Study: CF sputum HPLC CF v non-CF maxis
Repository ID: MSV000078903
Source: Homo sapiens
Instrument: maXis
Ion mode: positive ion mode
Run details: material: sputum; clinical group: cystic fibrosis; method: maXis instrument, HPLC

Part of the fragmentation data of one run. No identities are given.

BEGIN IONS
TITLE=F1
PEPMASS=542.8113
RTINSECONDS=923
110.063 177
118.082 224
182.083 197
183.117 252
187.144 287
199.180 999
200.182 224
203.102 645
215.137 385
227.176 378
231.097 704
242.151 236
263.137 224
302.133 315
END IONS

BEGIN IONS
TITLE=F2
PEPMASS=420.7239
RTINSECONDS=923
120.080 495
129.104 276
136.077 216
166.085 336
199.180 253
221.129 999
222.130 199
231.100 262
262.116 205
277.119 202
278.154 270
307.675 194
315.168 199
397.208 205
END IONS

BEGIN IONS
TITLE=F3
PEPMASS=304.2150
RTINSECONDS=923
111.084 230
113.060 362
120.080 999
120.098 239
121.082 212
129.101 318
130.053 230
152.066 407
158.098 221
168.142 221
193.085 230
197.168 300
245.131 274
276.180 690
END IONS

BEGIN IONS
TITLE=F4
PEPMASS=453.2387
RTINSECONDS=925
110.069 113
115.083 82
120.082 210
129.101 69
136.075 999
137.078 82
155.079 69
173.129 282
174.133 74
183.147 70
188.073 92
198.126 136
253.118 164
325.191 75
END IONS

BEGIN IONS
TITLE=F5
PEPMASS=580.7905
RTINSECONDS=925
130.066 279
132.102 743
136.074 200
159.092 364
170.060 167
182.080 360
215.137 174
228.111 220
246.124 364
257.093 256
274.118 999
275.125 233
506.725 151
515.246 154
END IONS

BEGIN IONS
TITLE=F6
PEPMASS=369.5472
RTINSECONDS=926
113.073 141
116.071 141
120.081 999
121.083 168
129.103 345
130.063 355
132.082 276
159.090 979
166.086 483
170.057 194
201.087 220
242.151 155
333.685 135
355.720 135
END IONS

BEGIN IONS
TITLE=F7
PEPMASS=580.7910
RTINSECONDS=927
120.082 127
130.064 376
132.100 378
156.079 135
159.091 490
246.122 268
257.092 413
272.162 178
274.119 999
275.119 208
435.713 215
563.753 152
572.277 138
572.775 135
END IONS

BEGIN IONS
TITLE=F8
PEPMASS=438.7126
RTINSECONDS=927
110.071 371
120.079 743
123.045 173
136.076 999
143.121 119
165.055 385
182.081 681
183.086 99
183.112 129
217.131 183
227.110 115
267.105 203
383.274 153
384.270 139
END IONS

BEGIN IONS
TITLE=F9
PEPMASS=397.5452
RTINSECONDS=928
101.070 232
110.072 311
120.080 979
146.060 237
159.090 281
183.150 147
188.070 999
205.098 159
246.145 227
249.157 239
294.167 488
324.665 157
333.175 476
386.160 147
END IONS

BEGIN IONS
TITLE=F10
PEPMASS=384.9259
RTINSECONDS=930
129.101 302
147.112 127
183.112 177
185.165 408
201.122 999
202.127 153
213.159 183
215.139 179
226.156 132
229.117 183
242.149 153
257.159 134
258.143 246
275.172 123
END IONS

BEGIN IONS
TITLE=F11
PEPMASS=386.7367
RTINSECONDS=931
113.071 151
129.102 276
130.087 151
156.101 139
185.164 290
201.124 999
215.139 221
229.116 187
231.170 128
242.150 164
254.146 161
257.160 208
275.169 131
286.142 136
END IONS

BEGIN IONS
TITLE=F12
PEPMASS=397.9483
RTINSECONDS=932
103.052 192
110.071 588
113.068 161
115.087 154
120.081 999
129.103 253
130.089 150
188.072 212
226.110 246
244.128 185
246.150 246
263.134 195
294.162 215
333.182 219
END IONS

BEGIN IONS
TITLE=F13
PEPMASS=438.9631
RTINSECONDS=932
110.071 294
120.081 999
121.085 152
123.045 161
129.101 209
136.075 852
147.042 135
165.055 730
166.060 140
182.080 962
217.130 177
231.123 131
249.156 195
267.105 156
END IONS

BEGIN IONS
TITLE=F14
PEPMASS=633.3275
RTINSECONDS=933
159.095 182
183.148 106
188.070 639
189.074 182
201.121 132
205.097 999
206.100 165
215.136 149
229.155 109
318.177 106
336.196 109
399.246 119
415.236 241
495.236 139
END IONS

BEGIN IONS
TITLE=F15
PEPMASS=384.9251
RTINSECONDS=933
129.100 283
147.113 190
156.099 157
166.083 157
183.118 160
185.163 440
201.123 999
215.138 250
229.155 164
242.151 239
258.147 201
270.179 205
272.140 183
364.229 164
END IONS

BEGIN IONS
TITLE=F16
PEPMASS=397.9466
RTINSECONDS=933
110.070 164
120.082 999
129.103 270
132.100 116
136.076 183
143.119 167
159.085 116
166.089 161
187.141 132
195.096 132
215.138 170
226.158 122
249.159 161
267.107 202
END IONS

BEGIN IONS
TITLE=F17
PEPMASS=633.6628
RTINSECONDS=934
146.059 84
159.091 287
160.092 73
183.147 155
187.082 80
188.069 999
189.076 168
205.097 942
206.100 283
211.143 214
318.182 73
415.235 241
416.238 75
556.294 88
END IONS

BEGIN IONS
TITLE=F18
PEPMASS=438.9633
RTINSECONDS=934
110.073 288
119.053 144
120.080 965
123.042 146
129.103 238
136.076 999
137.079 183
143.117 123
165.056 471
173.126 120
182.081 500
217.128 152
237.123 157
267.107 269
END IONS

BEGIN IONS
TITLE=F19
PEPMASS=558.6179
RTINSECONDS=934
115.085 162
129.103 155
136.074 257
146.061 125
159.092 277
188.070 999
205.097 786
206.100 149
211.144 128
279.131 253
318.181 172
336.157 341
337.159 138
395.218 155
END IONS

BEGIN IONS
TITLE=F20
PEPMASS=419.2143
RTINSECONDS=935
110.071 134
129.099 140
130.067 174
132.101 155
136.076 140
146.059 256
159.089 228
188.071 999
189.071 238
201.125 189
205.096 280
226.126 152
229.116 192
367.196 140
END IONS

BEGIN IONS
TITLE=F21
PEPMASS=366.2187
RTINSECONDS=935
120.080 229
128.109 139
129.102 660
130.106 206
132.104 136
141.105 122
159.090 151
166.086 171
173.129 999
174.128 148
186.122 333
200.135 119
201.121 162
217.117 345
END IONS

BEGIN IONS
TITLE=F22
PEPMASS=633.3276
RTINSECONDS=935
136.075 59
159.092 208
183.150 67
188.070 594
189.075 69
205.096 999
206.102 106
211.142 102
415.233 217
416.234 68
495.579 61
495.910 78
555.950 53
565.287 55
END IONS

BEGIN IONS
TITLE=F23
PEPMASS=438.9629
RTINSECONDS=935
110.071 425
120.080 999
123.045 216
129.100 395
132.101 185
136.075 908
147.044 191
165.054 686
173.127 210
182.080 395
217.134 219
249.159 289
267.108 261
416.248 255
END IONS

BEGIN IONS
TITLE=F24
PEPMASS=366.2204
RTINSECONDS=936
103.054 132
120.080 225
127.093 102
129.102 630
133.060 116
159.092 102
166.087 130
170.072 100
173.128 999
186.124 316
201.125 130
217.117 135
244.128 128
298.153 116
END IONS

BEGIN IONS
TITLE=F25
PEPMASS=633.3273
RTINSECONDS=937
159.092 246
183.148 176
188.071 773
189.073 89
205.097 999
206.102 149
211.145 102
318.180 91
415.233 301
495.248 88
515.242 78
527.932 89
555.956 130
556.302 81
END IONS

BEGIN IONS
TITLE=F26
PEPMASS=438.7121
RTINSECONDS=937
103.054 166
110.071 311
116.068 147
119.050 139
120.081 669
121.088 158
129.102 222
136.076 999
138.063 136
165.055 508
182.081 630
217.135 183
239.116 166
267.105 330
END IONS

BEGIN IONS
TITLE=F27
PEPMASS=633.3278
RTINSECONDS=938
146.060 82
159.091 115
182.082 45
183.150 112
188.070 471
189.073 45
203.101 52
205.097 999
206.100 154
211.145 136
415.233 221
416.235 134
495.579 57
527.603 57
END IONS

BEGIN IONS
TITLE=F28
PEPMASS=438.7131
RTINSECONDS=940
110.071 242
120.081 999
129.103 234
136.075 564
147.045 159
165.054 666
177.099 187
182.082 520
183.083 193
217.133 242
249.096 130
249.156 229
267.111 258
289.156 130
END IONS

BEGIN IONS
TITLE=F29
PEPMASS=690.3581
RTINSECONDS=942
185.127 220
215.141 207
233.093 196
251.101 344
256.161 248
270.143 200
286.138 203
387.224 434
435.190 999
436.193 348
437.191 286
474.255 245
506.226 438
571.326 169
END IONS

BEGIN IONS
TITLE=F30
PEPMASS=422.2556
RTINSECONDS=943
102.054 185
110.072 185
120.080 232
129.100 354
132.101 455
173.093 999
177.106 223
201.085 514
201.123 278
215.143 173
263.140 190
366.170 181
398.275 181
413.250 236
END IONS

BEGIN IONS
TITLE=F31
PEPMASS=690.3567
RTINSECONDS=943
185.093 282
185.129 212
199.109 390
249.154 204
251.105 293
256.162 301
268.137 271
270.144 204
387.224 765
388.231 223
435.188 999
474.256 241
475.256 223
500.287 219
END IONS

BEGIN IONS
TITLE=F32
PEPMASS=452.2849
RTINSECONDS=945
116.070 156
120.080 915
129.104 353
136.076 525
165.056 373
173.128 999
182.084 297
185.170 169
201.123 726
216.136 160
217.131 313
228.132 160
292.157 156
393.678 173
END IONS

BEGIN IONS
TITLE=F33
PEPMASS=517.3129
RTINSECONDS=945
120.080 117
269.126 42
291.145 999
292.147 186
END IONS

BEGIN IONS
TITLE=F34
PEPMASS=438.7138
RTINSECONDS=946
110.070 108
120.080 999
123.047 105
129.100 202
136.075 720
165.054 269
181.100 115
182.079 584
215.139 141
217.133 102
231.118 123
249.161 149
263.129 182
267.111 108
END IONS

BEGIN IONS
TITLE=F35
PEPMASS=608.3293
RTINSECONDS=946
120.080 83
129.101 104
147.076 690
159.091 227
173.126 191
187.107 139
201.122 186
216.097 95
217.079 113
234.107 999
235.110 201
315.181 85
387.203 140
430.231 82
END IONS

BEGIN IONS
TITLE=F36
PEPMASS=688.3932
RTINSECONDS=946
183.154 209
187.108 356
188.071 291
199.110 319
215.138 250
252.131 197
270.141 209
288.156 192
357.169 282
369.214 192
387.223 999
415.232 188
474.255 319
506.224 217
END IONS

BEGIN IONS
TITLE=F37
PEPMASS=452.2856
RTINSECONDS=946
120.080 184
123.043 161
129.103 473
136.076 603
165.053 457
173.129 999
182.079 296
187.111 196
201.125 300
215.140 173
216.137 169
217.132 181
227.179 227
249.158 269
END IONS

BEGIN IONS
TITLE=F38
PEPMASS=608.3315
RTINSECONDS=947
129.106 118
130.050 147
147.076 376
159.091 184
173.091 74
173.128 236
201.123 113
217.081 156
234.108 999
235.115 86
315.178 76
387.201 90
430.233 124
508.278 85
END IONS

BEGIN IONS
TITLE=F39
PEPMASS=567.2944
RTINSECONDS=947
110.069 132
120.080 982
129.100 202
136.074 674
173.128 245
199.182 518
201.123 138
215.139 550
227.175 823
228.176 141
283.143 999
284.146 155
311.140 250
340.261 141
END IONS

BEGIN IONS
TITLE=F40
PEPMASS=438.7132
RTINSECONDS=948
110.069 208
118.087 153
119.048 225
120.081 999
129.099 283
136.075 879
137.075 201
147.042 174
159.077 184
165.054 470
182.081 842
186.124 153
187.108 194
395.205 170
END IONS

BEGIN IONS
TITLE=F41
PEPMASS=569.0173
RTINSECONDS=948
110.071 145
120.081 908
136.076 548
172.075 188
173.128 478
199.180 532
215.139 626
227.174 999
228.181 219
283.144 841
284.148 262
311.141 225
340.257 276
412.198 158
END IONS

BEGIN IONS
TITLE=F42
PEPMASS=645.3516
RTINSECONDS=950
120.081 890
129.065 176
177.101 215
187.109 116
191.119 134
205.096 236
217.082 162
219.114 225
229.115 137
276.133 999
277.137 169
319.179 225
347.169 267
376.200 116
END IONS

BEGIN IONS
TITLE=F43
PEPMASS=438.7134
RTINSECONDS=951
110.071 311
119.050 241
120.081 999
129.103 329
136.075 615
165.055 739
182.081 637
187.107 468
201.124 176
203.121 190
215.138 395
229.154 282
239.116 220
267.106 245
END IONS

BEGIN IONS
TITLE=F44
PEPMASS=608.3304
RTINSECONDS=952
120.078 187
129.108 156
147.074 679
159.090 245
173.128 340
174.131 160
201.123 272
215.140 129
216.095 377
217.080 194
234.109 999
387.203 265
430.231 143
604.280 146
END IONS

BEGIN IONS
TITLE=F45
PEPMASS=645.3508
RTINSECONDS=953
120.080 999
129.066 300
191.120 138
205.098 215
215.140 142
219.111 223
245.189 131
248.136 181
276.132 753
279.172 131
303.157 127
319.176 215
347.170 207
348.169 169
END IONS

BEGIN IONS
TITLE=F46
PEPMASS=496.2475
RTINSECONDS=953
129.101 104
136.076 999
137.077 77
157.061 163
166.085 79
174.087 119
185.055 165
202.082 624
203.085 85
233.092 108
249.155 99
295.165 120
320.124 245
399.233 89
END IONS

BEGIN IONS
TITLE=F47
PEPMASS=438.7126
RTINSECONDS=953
110.073 411
120.081 999
121.083 191
129.103 313
136.074 759
165.055 574
182.081 630
183.082 198
187.107 362
203.121 219
215.138 606
217.130 219
231.117 191
249.158 198
END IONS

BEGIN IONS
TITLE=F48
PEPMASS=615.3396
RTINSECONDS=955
102.057 113
130.049 107
147.076 372
159.092 183
173.129 236
201.124 283
217.081 141
234.109 999
315.188 73
387.200 79
430.227 102
431.232 88
499.284 82
515.272 122
END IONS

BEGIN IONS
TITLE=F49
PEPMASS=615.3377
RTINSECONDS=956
147.077 422
159.091 103
173.126 219
201.122 250
216.099 119
217.082 100
234.108 999
235.111 141
315.182 119
316.181 72
386.203 90
387.201 125
430.225 138
515.293 72
END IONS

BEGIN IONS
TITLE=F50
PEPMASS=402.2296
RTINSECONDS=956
120.083 93
128.107 93
171.110 102
173.128 999
195.116 53
201.123 260
203.101 58
203.138 72
237.136 80
254.162 159
302.160 75
373.230 56
384.203 55
402.228 78
END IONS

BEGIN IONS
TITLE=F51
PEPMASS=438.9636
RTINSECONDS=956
110.071 311
115.085 124
119.049 127
120.081 533
136.076 999
165.055 476
182.081 396
199.184 133
215.138 143
229.155 127
249.160 152
284.128 124
379.177 136
424.218 124
END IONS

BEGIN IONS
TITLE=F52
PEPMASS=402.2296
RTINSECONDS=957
120.079 85
128.108 77
136.074 71
143.116 73
173.128 999
174.132 118
185.105 74
201.122 209
203.101 74
203.138 76
237.133 102
254.161 226
302.168 78
384.202 85
END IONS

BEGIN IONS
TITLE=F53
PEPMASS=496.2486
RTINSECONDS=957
110.070 143
115.049 97
120.080 149
129.102 180
136.076 999
137.079 114
157.060 159
167.042 124
174.087 193
185.056 156
202.083 537
250.116 92
295.165 206
320.124 156
END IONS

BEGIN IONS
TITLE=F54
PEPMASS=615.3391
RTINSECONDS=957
120.078 140
130.049 245
147.076 559
159.090 261
173.126 580
201.123 270
217.086 273
234.106 999
235.111 149
315.179 192
430.227 425
431.239 211
515.276 146
515.772 136
END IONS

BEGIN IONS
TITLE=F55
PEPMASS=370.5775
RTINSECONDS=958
112.088 279
120.080 305
129.101 658
147.111 382
155.081 338
187.070 327
218.151 449
242.196 386
270.193 624
284.124 761
285.123 279
300.155 323
355.280 999
356.287 330
END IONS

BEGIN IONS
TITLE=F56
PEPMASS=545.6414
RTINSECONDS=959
101.071 180
129.102 146
132.100 248
159.090 466
173.090 150
187.143 176
188.070 999
189.076 180
205.096 770
211.145 150
215.134 263
226.116 150
245.188 158
317.177 173
END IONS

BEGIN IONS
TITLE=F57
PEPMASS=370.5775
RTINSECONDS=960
127.088 160
129.103 310
130.086 183
147.113 345
155.082 196
187.069 241
218.149 427
242.195 294
270.192 741
284.124 970
300.152 192
307.675 167
331.229 254
355.280 999
END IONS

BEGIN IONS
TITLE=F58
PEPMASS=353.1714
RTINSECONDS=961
103.055 119
110.071 295
113.071 229
120.081 999
136.077 163
155.093 113
166.087 208
207.116 134
225.097 163
260.120 344
302.135 136
303.141 140
314.134 124
315.146 119
END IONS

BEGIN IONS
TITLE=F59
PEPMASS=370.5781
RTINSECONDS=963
120.079 287
129.102 315
130.086 270
147.112 326
155.080 326
200.141 231
218.148 260
225.170 228
242.202 301
269.209 193
270.193 806
284.124 589
331.232 221
355.281 999
END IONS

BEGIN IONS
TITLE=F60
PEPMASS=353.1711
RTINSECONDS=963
102.054 121
110.071 284
120.080 999
129.104 118
136.076 153
155.091 121
207.111 121
225.098 200
239.120 113
302.139 160
303.142 118
314.134 123
316.132 306
344.151 111
END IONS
